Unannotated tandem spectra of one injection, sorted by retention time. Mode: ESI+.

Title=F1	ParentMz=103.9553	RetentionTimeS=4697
m/z | height
45.0576 | 221
58.0650 | 1000
59.0730 | 92
60.0810 | 577
//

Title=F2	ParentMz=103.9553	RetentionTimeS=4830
m/z | height
45.0344 | 755
59.0713 | 191
60.0803 | 1000
78.0456 | 286
//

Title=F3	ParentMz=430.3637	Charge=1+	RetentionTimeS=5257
m/z | height
45.0450 | 1000
133.0841 | 134
178.1117 | 75
185.1496 | 103
357.1279 | 10
//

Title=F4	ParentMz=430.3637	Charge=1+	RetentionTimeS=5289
m/z | height
45.0449 | 1000
260.1557 | 167
260.2170 | 11
//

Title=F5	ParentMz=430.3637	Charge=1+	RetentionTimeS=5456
m/z | height
45.0454 | 1000
45.0759 | 12
123.0798 | 106
166.0926 | 109
//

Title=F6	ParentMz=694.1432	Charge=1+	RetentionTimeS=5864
m/z | height
59.0595 | 125
522.7531 | 57
552.4637 | 12
600.0984 | 49
631.8121 | 18
639.6685 | 26
647.9013 | 38
648.7509 | 11
652.6688 | 7
658.6570 | 51
694.1411 | 1000
//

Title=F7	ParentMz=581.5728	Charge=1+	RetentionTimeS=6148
m/z | height
45.0453 | 292
85.0986 | 27
170.1164 | 70
183.1000 | 87
221.0586 | 30
255.2323 | 83
281.2923 | 318
282.2757 | 180
282.2941 | 210
299.3071 | 327
300.3101 | 62
316.2463 | 46
325.3318 | 38
453.3383 | 97
463.4479 | 109
537.5337 | 1000
538.5407 | 275
539.9581 | 28
//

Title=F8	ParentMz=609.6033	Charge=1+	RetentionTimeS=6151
m/z | height
45.0451 | 631
89.0610 | 45
159.1009 | 38
281.2978 | 48
282.2791 | 111
299.3091 | 30
309.3257 | 112
310.3128 | 178
325.2440 | 51
327.3369 | 144
355.0664 | 129
371.0893 | 41
400.9829 | 36
565.4949 | 61
565.5631 | 1000
565.8439 | 43
566.5731 | 402
577.1103 | 56
//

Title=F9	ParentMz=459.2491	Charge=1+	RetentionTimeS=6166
m/z | height
45.0455 | 1000
57.0699 | 215
85.1002 | 23
119.0829 | 64
121.0499 | 17
135.0832 | 17
161.0770 | 16
185.1534 | 161
195.0966 | 32
209.1149 | 28
227.2013 | 38
245.2165 | 92
251.1607 | 97
267.1176 | 115
339.1638 | 22
347.0077 | 14
415.2066 | 90
442.3343 | 68
//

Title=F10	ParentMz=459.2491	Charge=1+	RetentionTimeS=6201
m/z | height
45.0455 | 1000
46.0413 | 62
46.0646 | 19
119.0845 | 270
133.0859 | 38
173.1317 | 53
181.0806 | 115
185.1511 | 74
281.1429 | 60
282.1433 | 64
311.1520 | 59
347.1701 | 26
370.9615 | 20
415.2005 | 22
459.2549 | 25
//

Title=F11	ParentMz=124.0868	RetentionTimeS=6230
m/z | height
42.0349 | 920
42.0583 | 33
66.0361 | 41
83.0604 | 501
107.0582 | 53
124.0853 | 1000
//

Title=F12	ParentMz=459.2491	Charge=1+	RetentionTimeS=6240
m/z | height
45.0458 | 1000
89.0617 | 55
95.0443 | 12
97.1035 | 105
119.0841 | 228
133.0805 | 54
151.0697 | 64
154.0368 | 74
187.1924 | 12
197.1146 | 25
255.1208 | 53
281.1380 | 110
352.2627 | 36
369.0664 | 38
415.2086 | 22
459.2494 | 44
//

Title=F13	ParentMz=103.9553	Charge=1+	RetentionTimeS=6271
m/z | height
58.0648 | 1000
58.0947 | 39
60.0807 | 661
//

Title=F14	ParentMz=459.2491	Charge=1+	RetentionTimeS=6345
m/z | height
45.0456 | 1000
46.0641 | 23
74.0739 | 22
117.0486 | 13
135.0794 | 150
152.1089 | 34
175.0597 | 58
182.1278 | 49
194.1253 | 37
261.1272 | 25
271.1082 | 79
331.0528 | 60
339.2297 | 111
374.2918 | 10
379.2833 | 24
423.0089 | 17
425.2154 | 19
//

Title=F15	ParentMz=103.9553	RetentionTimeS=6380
m/z | height
44.0228 | 229
44.0480 | 221
60.0822 | 1000
77.0393 | 476
77.0694 | 17
//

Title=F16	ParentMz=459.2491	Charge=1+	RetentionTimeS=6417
m/z | height
45.0450 | 1000
69.0694 | 17
102.1229 | 21
107.0866 | 30
119.0841 | 573
122.1029 | 12
135.0777 | 90
151.0712 | 82
161.0898 | 30
181.0844 | 37
197.0551 | 13
214.1383 | 25
283.1484 | 56
311.1491 | 39
371.1891 | 29
376.8181 | 13
387.1143 | 44
404.2473 | 103
//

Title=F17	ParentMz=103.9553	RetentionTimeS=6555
m/z | height
58.0664 | 1000
58.0897 | 78
59.3237 | 80
60.0814 | 351
60.1030 | 23
//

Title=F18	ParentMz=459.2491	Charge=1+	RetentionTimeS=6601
m/z | height
45.0454 | 1000
59.0496 | 56
59.0583 | 37
71.0865 | 29
89.0579 | 34
91.0540 | 44
119.0840 | 708
129.0540 | 37
135.0795 | 127
182.1499 | 40
198.1060 | 62
251.1176 | 54
305.8898 | 65
316.1700 | 22
347.1773 | 33
439.0676 | 34
442.2119 | 59
459.2452 | 27
//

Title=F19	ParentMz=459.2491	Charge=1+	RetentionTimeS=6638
m/z | height
45.0454 | 1000
55.0540 | 29
61.0301 | 81
73.0660 | 26
89.0598 | 36
99.0438 | 58
100.1111 | 38
111.0439 | 65
119.0842 | 154
135.0784 | 106
150.1003 | 42
189.1609 | 42
252.1940 | 27
281.1310 | 21
295.1086 | 48
385.8063 | 32
397.3313 | 23
415.2050 | 146
//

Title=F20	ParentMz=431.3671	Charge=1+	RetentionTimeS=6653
m/z | height
45.0456 | 1000
46.0475 | 72
46.0650 | 33
81.0657 | 25
89.0593 | 97
99.0423 | 31
100.1139 | 54
119.0841 | 607
133.0879 | 41
135.0780 | 115
169.0244 | 55
177.0944 | 80
302.9555 | 48
331.1866 | 44
395.2517 | 36
413.2955 | 18
//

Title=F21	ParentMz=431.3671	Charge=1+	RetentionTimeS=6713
m/z | height
45.0449 | 1000
46.0481 | 82
88.0382 | 79
89.0582 | 217
101.0593 | 92
119.0841 | 429
127.0365 | 86
129.0553 | 52
133.0681 | 64
133.0819 | 168
135.0773 | 78
175.1462 | 128
177.1112 | 111
186.1555 | 37
203.1241 | 96
275.9614 | 50
369.2715 | 38
415.2383 | 35
//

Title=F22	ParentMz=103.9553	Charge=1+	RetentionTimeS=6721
m/z | height
45.0343 | 1000
58.0668 | 235
60.0795 | 494
//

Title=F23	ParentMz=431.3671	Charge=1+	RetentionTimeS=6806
m/z | height
43.0563 | 80
45.0455 | 1000
64.9780 | 35
69.0327 | 58
87.0436 | 11
89.0597 | 312
91.0533 | 41
115.0530 | 38
119.0844 | 501
133.0664 | 54
133.0846 | 228
135.0795 | 424
135.1205 | 20
195.0964 | 30
219.1753 | 20
312.3064 | 41
415.2062 | 39
415.2479 | 54
//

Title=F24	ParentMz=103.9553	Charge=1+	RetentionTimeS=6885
m/z | height
45.0320 | 484
45.0570 | 1000
58.0655 | 319
60.0810 | 741
//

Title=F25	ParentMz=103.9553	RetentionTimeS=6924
m/z | height
58.0640 | 620
60.0808 | 1000
60.1055 | 71
//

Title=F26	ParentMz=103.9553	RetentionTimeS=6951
m/z | height
45.0338 | 1000
60.0796 | 540
//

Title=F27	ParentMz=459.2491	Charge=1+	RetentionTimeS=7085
m/z | height
45.0036 | 21
45.0450 | 1000
46.0483 | 94
59.0603 | 22
69.0323 | 121
89.0616 | 108
119.0828 | 284
135.0789 | 84
227.2088 | 37
230.1344 | 57
301.0761 | 17
//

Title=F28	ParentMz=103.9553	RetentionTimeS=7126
m/z | height
55.5839 | 32
58.0634 | 193
60.0801 | 1000
60.1140 | 17
83.9404 | 93
//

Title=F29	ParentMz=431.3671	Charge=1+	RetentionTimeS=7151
m/z | height
45.0453 | 1000
46.0409 | 66
89.0531 | 23
101.0591 | 39
119.0857 | 151
129.0559 | 71
133.0836 | 21
135.0794 | 114
177.1124 | 33
186.1535 | 79
187.1573 | 54
203.1041 | 19
380.1140 | 38
415.2518 | 67
//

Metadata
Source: Homo sapiens
Mass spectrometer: 6545 Q-TOF LC/MS
Study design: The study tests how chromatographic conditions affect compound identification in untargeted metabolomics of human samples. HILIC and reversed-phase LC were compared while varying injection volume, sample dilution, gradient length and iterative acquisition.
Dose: 10 uL injection
Project: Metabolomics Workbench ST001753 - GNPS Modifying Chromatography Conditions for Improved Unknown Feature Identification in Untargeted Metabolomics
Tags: GNPS
